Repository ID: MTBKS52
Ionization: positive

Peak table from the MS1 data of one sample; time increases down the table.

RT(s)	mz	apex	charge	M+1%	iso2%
1048	576.926	1.6e1	-	-	-
1048	847.646	1.4e1	-	-	-
1048	617.579	4.5e1	-	-	-
1048	520.481	4.5e1	-	-	-
1048	575.519	4.2e1	-	-	-
1048	455.314	2.8e1	-	-	-
1048	673.647	2.7e1	-	-	-
1049	1021.641	5.8e1	-	-	-
1049	621.614	5.0e1	-	-	-
1049	565.538	4.8e1	-	-	-
1049	600.551	4.5e1	-	-	-
1049	698.665	3.8e1	-	-	-
1049	584.607	3.6e1	-	-	-
1049	555.560	3.4e1	-	-	-
1049	549.515	3.4e1	-	-	-
1049	509.480	2.4e1	-	-	-
1049	124.087	1.4e1	-	-	-
1049	806.789	1.2e1	-	-	-
1049	365.879	1.2e1	-	-	-
1049	651.650	4.7e1	-	-	-
1049	598.625	3.1e1	-	-	-
1050	649.631	5.3e1	-	-	-
1050	704.705	4.4e1	-	-	-
1050	229.141	4.0e1	-	-	-
1050	496.478	4.0e1	-	-	-
1050	583.596	3.9e1	-	-	-
1050	654.592	3.3e1	-	-	-
1050	599.535	3.2e1	-	-	-
1050	566.886	3.1e1	-	-	-
1050	186.147	2.1e1	-	-	-
1050	508.939	1.8e1	-	-	-
1050	754.728	1.7e1	-	-	-
1050	505.446	1.4e1	-	-	-
1050	649.645	5.1e1	-	-	-
1050	637.642	4.4e1	-	-	-
1050	687.652	3.1e1	-	-	-
1050	443.320	2.7e1	-	-	-
1050	532.478	2.7e1	-	-	-
1050	715.689	2.6e1	-	-	-
1050	726.680	2.5e1	-	-	-
1050	802.781	2.4e1	-	-	-
1050	571.490	2.3e1	-	-	-
1050	518.476	2.2e1	-	-	-
1050	331.210	1.4e1	-	-	-
1050	554.441	1.3e1	-	-	-
1051	628.577	5.4e1	-	-	-
1051	670.620	4.2e1	1	65	-
1051	597.617	3.9e1	-	-	-
1051	589.554	3.8e1	-	-	-
1051	102.126	3.3e1	-	-	-
1051	689.667	3.3e1	-	-	-
1051	542.556	3.0e1	-	-	-
1051	530.462	2.5e1	-	-	-
1051	653.681	3.9e1	-	-	-
1051	669.618	2.5e1	-	-	-
1052	607.592	5.7e1	-	-	-
1052	577.548	5.3e1	-	-	-
1052	591.558	5.0e1	-	-	-
1052	672.625	4.8e1	-	-	-
1052	631.596	4.1e1	-	-	-
1052	677.677	4.0e1	-	-	-
1052	684.627	3.7e1	-	-	-
1052	712.662	3.0e1	-	-	-
1052	419.320	2.2e1	-	-	-
1052	217.103	2.0e1	-	-	-
1052	482.470	1.7e1	-	-	-
1052	355.279	1.4e1	-	-	-
1052	522.499	4.9e1	-	-	-
1052	651.655	3.8e1	-	-	-
1052	629.568	3.5e1	-	-	-
1052	643.597	3.2e1	-	-	-
1052	512.525	2.9e1	-	-	-
1052	539.536	2.9e1	-	-	-
1052	521.480	2.2e1	-	-	-
1052	977.771	1.4e1	-	-	-
1053	656.600	4.6e1	-	-	-
1053	510.498	4.6e1	-	-	-
1053	553.552	4.6e1	-	-	-
1053	679.688	3.6e1	-	-	-
1053	523.500	2.7e1	-	-	-
1053	541.555	2.7e1	-	-	-
1053	570.581	2.5e1	-	-	-
1053	812.809	1.6e1	-	-	-
1053	652.671	5.1e1	-	-	-
1053	619.583	5.0e1	-	-	-
1053	603.552	4.5e1	-	-	-
1053	730.698	4.0e1	-	-	-
1053	600.539	3.8e1	-	-	-
1053	567.556	3.8e1	-	-	-
1053	665.672	3.7e1	-	-	-
1053	601.546	3.7e1	-	-	-
1053	649.645	3.5e1	-	-	-
1053	640.572	3.4e1	-	-	-
1053	724.695	2.9e1	-	-	-
1053	823.541	2.6e1	-	-	-
1053	519.450	1.9e1	-	-	-
1053	440.948	1.7e1	-	-	-
1053	452.408	1.5e1	-	-	-
1053	149.935	1.2e1	-	-	-
1054	692.701	5.9e1	-	-	-
1054	413.265	4.1e1	-	-	-
1054	659.619	3.6e1	-	-	-
1054	583.579	2.9e1	-	-	-
1054	257.138	1.5e1	-	-	-
1054	776.781	1.4e1	-	-	-
1054	526.530	4.6e1	-	-	-
1054	718.705	4.3e1	-	-	-
1054	561.510	3.2e1	-	-	-
1054	494.464	3.0e1	-	-	-
1054	740.682	2.8e1	-	-	-
1054	699.646	2.8e1	-	-	-
1054	558.491	2.7e1	-	-	-
1054	754.699	1.9e1	-	-	-
1055	559.495	3.3e1	-	-	-
1055	215.124	3.3e1	-	-	-
1055	506.468	2.4e1	-	-	-
1055	442.298	2.2e1	-	-	-
1055	471.332	2.2e1	-	-	-
1055	484.484	2.1e1	-	-	-
1055	273.169	5.7e1	-	-	-
1055	597.609	3.0e1	-	-	-
1055	100.111	2.7e1	-	-	-
1055	124.088	1.8e1	-	-	-
1055	1023.667	1.6e1	-	-	-
1056	548.518	5.1e1	-	-	-
1056	171.185	4.4e1	-	-	-
1056	182.191	3.4e1	-	-	-
1056	338.336	2.6e1	-	-	-
1056	760.733	2.0e1	-	-	-
1056	557.478	1.9e1	-	-	-
1056	835.761	1.9e1	-	-	-
1056	468.100	4.6e1	-	-	-
1056	105.953	4.2e1	-	-	-
1056	714.670	3.8e1	-	-	-
1056	698.649	3.7e1	-	-	-
1056	326.874	3.3e1	-	-	-
1056	456.840	1.4e1	-	-	-
1056	466.437	1.3e1	-	-	-
1057	102.128	4.4e1	-	-	-
1057	692.708	4.2e1	-	-	-
1057	600.543	3.7e1	-	-	-
1057	603.564	3.4e1	-	-	-
1057	613.527	3.4e1	-	-	-
1057	535.494	2.3e1	-	-	-
1057	970.719	2.1e1	-	-	-
1057	462.855	2.0e1	-	-	-
1057	649.623	4.3e1	-	-	-
1057	663.668	3.5e1	-	-	-
1057	571.496	2.1e1	-	-	-
1058	589.528	3.9e1	-	-	-
1058	728.698	3.5e1	-	-	-
1058	700.663	3.0e1	-	-	-
1058	684.645	3.0e1	-	-	-
1058	546.496	2.7e1	-	-	-
1058	496.485	2.0e1	-	-	-
1058	597.497	1.5e1	-	-	-
1058	680.681	4.7e1	-	-	-
1058	672.629	3.6e1	-	-	-
1058	693.691	2.7e1	-	-	-
1058	1107.698	1.7e1	-	-	-
1058	1317.688	1.5e1	-	-	-
1059	716.692	3.6e1	-	-	-
1059	670.637	3.0e1	-	-	-
1059	599.530	2.6e1	-	-	-
1059	294.938	2.3e1	-	-	-
1059	1111.784	2.1e1	-	-	-
1059	1023.657	1.7e1	-	-	-
1059	902.724	1.7e1	-	-	-
1059	984.833	1.4e1	-	-	-
1059	666.805	5.1e1	-	-	-
1059	652.670	4.7e1	-	-	-
1059	656.610	3.5e1	-	-	-
1059	530.836	3.3e1	-	-	-
1059	528.545	1.7e1	-	-	-
1060	1314.740	4.9e1	-	-	-
1060	668.615	2.9e1	1	69	-
1060	1007.752	2.3e1	-	-	-
1060	1272.709	1.8e1	-	-	-
1060	582.857	1.7e1	-	-	-
1060	908.823	1.7e1	-	-	-
1060	1143.721	1.7e1	-	-	-
1060	938.767	5.3e1	-	-	-
1060	1074.729	4.2e1	-	-	-
1060	1278.707	3.9e1	-	-	-
1060	573.510	2.8e1	-	-	-
1060	1280.746	2.5e1	-	-	-
1060	872.796	2.3e1	-	-	-
1060	598.828	2.1e1	-	-	-
1060	671.614	2.0e1	-	-	-
1060	492.446	1.9e1	-	-	-
1060	880.813	1.7e1	-	-	-
1061	674.641	5.5e1	-	-	-
1061	647.622	4.2e1	-	-	-
1061	641.586	3.5e1	-	-	-
1061	703.655	3.4e1	-	-	-
1061	1414.659	2.9e1	-	-	-
1061	977.774	2.8e1	-	-	-
1061	215.124	2.7e1	-	-	-
1061	431.920	2.6e1	-	-	-
1061	1482.676	2.4e1	-	-	-
